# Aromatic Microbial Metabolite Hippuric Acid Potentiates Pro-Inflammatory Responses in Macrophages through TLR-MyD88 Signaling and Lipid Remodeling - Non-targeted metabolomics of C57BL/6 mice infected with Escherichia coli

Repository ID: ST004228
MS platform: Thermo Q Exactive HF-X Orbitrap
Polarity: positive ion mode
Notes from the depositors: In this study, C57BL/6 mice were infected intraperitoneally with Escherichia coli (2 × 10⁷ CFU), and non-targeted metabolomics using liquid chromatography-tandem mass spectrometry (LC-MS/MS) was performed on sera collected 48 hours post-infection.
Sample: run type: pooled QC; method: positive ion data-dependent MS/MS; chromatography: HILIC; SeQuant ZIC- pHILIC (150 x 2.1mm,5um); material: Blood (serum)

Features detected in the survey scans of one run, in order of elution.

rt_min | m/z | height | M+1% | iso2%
1.68 | 129.0913 | 3.3e5 | - | -
1.70 | 480.2789 | 5.4e6 | - | -
1.70 | 703.5765 | 1.9e6 | 44 | -
1.70 | 346.2230 | 1.5e6 | - | -
1.70 | 265.1966 | 1.0e6 | - | -
1.70 | 337.2743 | 6.0e5 | - | -
1.70 | 215.1283 | 5.5e5 | - | -
1.70 | 621.3044 | 5.4e5 | - | -
1.70 | 336.2386 | 5.1e5 | - | -
1.70 | 143.1071 | 4.4e5 | - | -
1.70 | 399.1771 | 4.2e5 | - | -
1.70 | 221.1178 | 3.8e5 | - | -
1.70 | 111.0444 | 3.6e5 | - | -
1.70 | 194.1126 | 3.6e5 | - | -
1.70 | 229.1441 | 3.6e5 | - | -
1.70 | 130.0867 | 3.6e5 | - | -
1.70 | 177.1279 | 3.3e5 | - | -
1.71 | 278.1863 | 4.5e6 | - | -
1.71 | 163.1333 | 9.3e5 | - | -
1.71 | 192.1155 | 9.2e5 | - | -
1.71 | 101.0600 | 9.0e5 | - | -
1.71 | 701.5606 | 7.8e5 | - | -
1.71 | 113.0600 | 5.7e5 | - | -
1.71 | 99.0807 | 4.3e5 | - | -
1.71 | 114.1110 | 3.6e5 | - | -
1.71 | 185.1178 | 3.5e5 | - | -
1.72 | 115.0757 | 1.3e6 | - | -
1.72 | 141.0914 | 1.0e6 | - | -
1.72 | 352.2336 | 9.0e5 | - | -
1.72 | 242.1756 | 6.1e5 | - | -
1.72 | 127.0757 | 4.5e5 | - | -
1.74 | 55.1479 | 5.1e6 | - | -
1.74 | 123.0807 | 4.4e6 | - | -
1.74 | 73.0650 | 2.4e6 | - | -
1.74 | 290.1967 | 1.0e6 | - | -
1.74 | 357.2794 | 7.6e5 | - | -
1.74 | 167.1072 | 7.5e5 | - | -
1.74 | 190.0867 | 5.6e5 | - | -
1.74 | 171.1020 | 5.1e5 | - | -
1.74 | 197.1178 | 5.1e5 | - | -
